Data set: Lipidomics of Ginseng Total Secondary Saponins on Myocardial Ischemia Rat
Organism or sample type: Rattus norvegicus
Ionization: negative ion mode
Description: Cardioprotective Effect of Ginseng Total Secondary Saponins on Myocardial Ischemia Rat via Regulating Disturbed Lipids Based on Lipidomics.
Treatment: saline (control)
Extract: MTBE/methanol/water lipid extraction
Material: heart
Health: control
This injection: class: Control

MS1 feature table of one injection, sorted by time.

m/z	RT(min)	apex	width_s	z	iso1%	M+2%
941.490	7.89	4.5e3	7	-	-	-
515.238	7.91	1.1e4	8	-	-	-
1040.598	7.91	8.7e3	4	-	-	-
1052.618	7.91	8.4e3	5	-	-	-
977.510	7.91	6.5e3	7	1	62	-
552.262	7.91	4.7e3	7	-	-	-
1029.623	7.91	4.5e3	5	-	-	-
992.592	7.91	4.1e3	11	-	-	-
1125.753	7.91	3.8e3	8	-	-	-
658.333	7.91	3.0e3	7	-	-	-
666.339	7.93	9.2e3	4	-	-	-
966.660	7.93	6.3e3	8	1	51	-
534.283	7.93	5.3e3	7	-	-	-
603.268	7.93	3.7e3	8	-	-	-
682.332	7.93	3.1e3	4	-	-	-
953.562	7.95	1.0e4	5	1	45	-
958.537	7.95	7.8e3	7	1	38	-
546.364	7.95	5.7e3	9	-	-	-
661.274	7.95	4.4e3	17	-	-	-
502.293	7.96	1.1e4	5	-	-	-
974.552	7.96	8.6e3	6	-	-	-
927.545	7.96	5.2e3	6	-	-	-
662.267	7.98	3.4e3	5	-	-	-
939.640	7.98	2.8e3	5	-	-	-
981.546	8.00	1.1e4	6	1	52	-
855.582	8.00	2.7e3	11	-	-	-
642.340	8.02	1.1e4	4	-	-	-
522.283	8.02	1.0e4	6	1	29	-
1058.569	8.02	7.2e3	4	-	-	-
957.547	8.02	7.0e3	5	1	50	-
535.284	8.02	6.2e3	5	-	-	-
1041.564	8.03	1.0e4	5	1	66	-
1034.573	8.03	4.0e3	4	-	-	-
645.262	8.03	3.9e3	6	-	-	-
1089.613	8.03	3.6e3	4	-	-	-
1054.635	8.05	3.8e3	5	-	-	-
502.310	8.05	2.8e3	6	-	-	-
530.301	8.05	2.8e3	5	-	-	-
557.320	8.07	7.8e3	5	-	-	-
676.304	8.07	7.5e3	7	-	-	-
715.469	8.07	5.9e3	21	-	-	-
584.319	8.07	1.8e3	7	-	-	-
540.090	8.07	1.5e3	5	-	-	-
837.589	8.10	6.6e3	10	-	-	-
565.254	8.10	5.4e3	5	-	-	-
1007.562	8.10	4.5e3	5	-	-	-
998.629	8.10	2.7e3	17	-	-	-
1018.615	8.12	8.8e3	4	1	67	-
1015.596	8.12	8.5e3	6	1	56	-
584.298	8.12	5.8e3	5	-	-	-
583.335	8.12	3.3e3	6	-	-	-
949.671	8.12	1.9e3	11	-	-	-
572.298	8.14	7.7e3	6	1	41	-
585.303	8.14	4.6e3	5	-	-	-
904.572	8.14	2.5e3	9	-	-	-
955.578	8.16	7.1e3	5	-	-	-
1001.559	8.16	5.7e3	3	-	-	-
1023.641	8.16	3.8e3	4	-	-	-
643.343	8.16	3.0e3	5	-	-	-
566.308	8.16	2.0e3	8	-	-	-
566.289	8.16	1.6e3	18	-	-	-
862.521	8.18	1.1e4	4	1	67	-
506.325	8.18	1.1e4	6	-	-	-
502.293	8.18	8.9e3	6	1	28	-
509.278	8.18	8.8e3	9	-	-	-
588.252	8.18	6.8e3	6	-	-	-
995.532	8.18	4.0e3	5	-	-	-
977.562	8.18	3.6e3	3	-	-	-
666.058	8.18	2.9e3	10	-	-	-
566.383	8.18	2.2e3	7	-	-	-
509.252	8.19	2.2e3	5	-	-	-
919.531	8.21	7.2e3	4	-	-	-
1098.623	8.21	5.5e3	10	1	55	-
615.348	8.21	1.9e3	4	-	-	-
1041.565	8.23	9.7e3	4	1	43	-
535.284	8.23	6.3e3	6	-	-	-
954.564	8.23	4.7e3	4	-	-	-
953.559	8.23	4.6e3	8	-	-	-
645.262	8.23	3.6e3	6	-	-	-
502.293	8.26	1.1e4	5	-	-	-
966.659	8.28	6.6e3	12	1	52	-
500.278	8.28	5.4e3	10	-	-	-
955.527	8.28	4.6e3	7	-	-	-
1047.562	8.28	3.7e3	5	-	-	-
522.300	8.28	3.0e3	6	-	-	-
423.246	8.30	1.1e4	6	1	16	-
451.276	8.30	4.7e3	5	-	-	-
897.525	8.30	4.4e3	6	-	-	-
423.755	8.30	3.4e3	4	-	-	-
566.321	8.30	2.7e3	10	-	-	-
566.253	8.30	1.1e3	9	-	-	-
1047.640	8.31	5.9e3	6	-	-	-
992.519	8.31	3.6e3	6	-	-	-
716.473	8.31	3.2e3	20	-	-	-
509.216	8.31	1.7e3	8	-	-	-
869.492	8.33	1.1e4	7	1	42	-
994.613	8.33	1.0e4	4	1	48	-
566.293	8.33	1.6e3	5	-	-	-
506.325	8.35	1.0e4	8	1	33	-
510.283	8.35	7.4e3	10	-	-	-
583.335	8.35	5.6e3	5	-	-	-
590.345	8.35	2.8e3	4	-	-	-
559.226	8.35	2.7e3	10	-	-	-
684.347	8.35	2.5e3	3	-	-	-
702.320	8.37	6.4e3	7	-	-	-
742.498	8.37	3.3e3	28	-	-	-
587.238	8.37	2.0e3	13	-	-	-
714.476	8.39	9.2e3	30	-	-	-
1067.628	8.40	7.3e3	12	1	49	-
974.550	8.40	4.2e3	4	-	-	-
828.568	8.40	1.6e3	17	-	-	-
1057.625	8.42	8.2e3	4	1	82	-
552.308	8.42	7.2e3	3	-	-	-
526.351	8.44	5.5e3	5	-	-	-
976.568	8.44	4.4e3	7	1	64	-
562.255	8.44	3.6e3	8	-	-	-
939.641	8.44	2.9e3	31	-	-	-
959.646	8.44	1.9e3	5	-	-	-
495.252	8.44	1.6e3	12	-	-	-
1026.661	8.46	3.9e3	4	-	-	-
563.271	8.46	3.7e3	10	-	-	-
471.251	8.46	2.5e3	5	-	-	-
541.289	8.46	1.9e3	9	-	-	-
1047.564	8.48	8.7e3	7	1	52	-
818.500	8.48	5.3e3	5	1	53	-
914.553	8.49	7.7e3	5	1	42	-
1017.703	8.49	4.9e3	10	1	55	-
1080.555	8.49	3.5e3	4	-	-	-
684.349	8.49	2.3e3	5	-	-	-
608.251	8.49	2.2e3	7	-	-	-
827.561	8.51	9.0e3	49	-	-	-
828.554	8.51	6.3e3	24	1	58	-
682.255	8.51	3.4e3	8	-	-	-
855.583	8.53	3.8e3	37	-	-	-
564.330	8.53	2.0e3	14	-	-	-
931.578	8.53	1.9e3	8	-	-	-
950.552	8.55	6.3e3	8	1	57	-
950.674	8.55	1.8e3	12	-	-	-
664.284	8.57	5.4e3	8	-	-	-
524.299	8.57	2.8e3	7	-	-	-
586.315	8.57	2.4e3	12	-	-	-
450.265	8.57	1.4e3	5	-	-	-
548.380	8.59	4.8e3	10	-	-	-
828.570	8.59	1.3e3	10	-	-	-
958.616	8.60	9.7e3	5	1	55	-
585.242	8.60	7.9e3	7	-	-	-
873.526	8.60	3.1e3	8	-	-	-
534.245	8.60	2.6e3	5	-	-	-
449.262	8.62	7.0e3	8	-	-	-
1127.773	8.62	4.9e3	8	1	72	-
537.303	8.62	2.9e3	14	-	-	-
653.229	8.62	2.4e3	8	-	-	-
838.592	8.62	1.8e3	21	-	-	-
622.333	8.64	6.3e3	5	-	-	-
1071.578	8.64	3.6e3	4	-	-	-
967.666	8.64	2.4e3	12	-	-	-
660.349	8.66	1.5e3	5	-	-	-
949.559	8.68	3.5e3	8	-	-	-
620.357	8.68	2.6e3	15	-	-	-
735.295	8.70	7.6e3	7	-	-	-
534.282	8.70	5.5e3	7	-	-	-
916.569	8.70	3.5e3	8	-	-	-
554.323	8.70	1.1e3	10	-	-	-
567.271	8.71	6.9e3	8	1	26	-
1099.613	8.71	4.3e3	5	-	-	-
552.367	8.71	2.9e3	8	-	-	-
803.283	8.71	2.5e3	5	-	-	-
904.576	8.71	2.3e3	10	-	-	-
736.481	8.71	1.7e3	9	-	-	-
504.310	8.73	6.7e3	5	-	-	-
791.491	8.73	4.4e3	11	1	47	-
524.279	8.73	3.3e3	21	-	-	-
466.287	8.73	1.5e3	7	-	-	-
546.282	8.75	1.1e4	4	-	-	-
600.312	8.75	1.4e3	10	-	-	-
949.672	8.77	3.0e3	20	-	-	-
564.332	8.77	2.1e3	17	-	-	-
805.410	8.77	2.0e3	14	-	-	-
592.287	8.79	5.9e3	7	-	-	-
614.269	8.79	4.3e3	8	-	-	-
623.237	8.80	3.4e3	30	-	-	-
500.279	8.80	2.4e3	14	-	-	-
602.258	8.82	5.6e3	36	-	-	-
661.276	8.82	5.5e3	38	1	43	-
538.316	8.82	4.3e3	5	-	-	-
574.397	8.82	3.1e3	10	-	-	-
554.326	8.84	5.7e3	5	-	-	-
580.363	8.84	3.4e3	4	-	-	-
601.245	8.84	1.2e3	8	-	-	-
437.268	8.86	5.7e3	8	-	-	-
438.271	8.91	1.2e3	11	-	-	-
1091.731	8.93	8.9e3	4	1	45	-
568.341	8.93	3.6e3	4	-	-	-
585.353	8.95	3.9e3	8	-	-	-
811.533	8.97	7.0e3	3	-	-	-
579.292	9.00	5.7e3	5	-	-	-
787.533	9.00	3.2e3	7	-	-	-
966.663	9.00	1.8e3	9	-	-	-
616.285	9.02	8.3e3	7	-	-	-
983.610	9.02	4.6e3	4	-	-	-
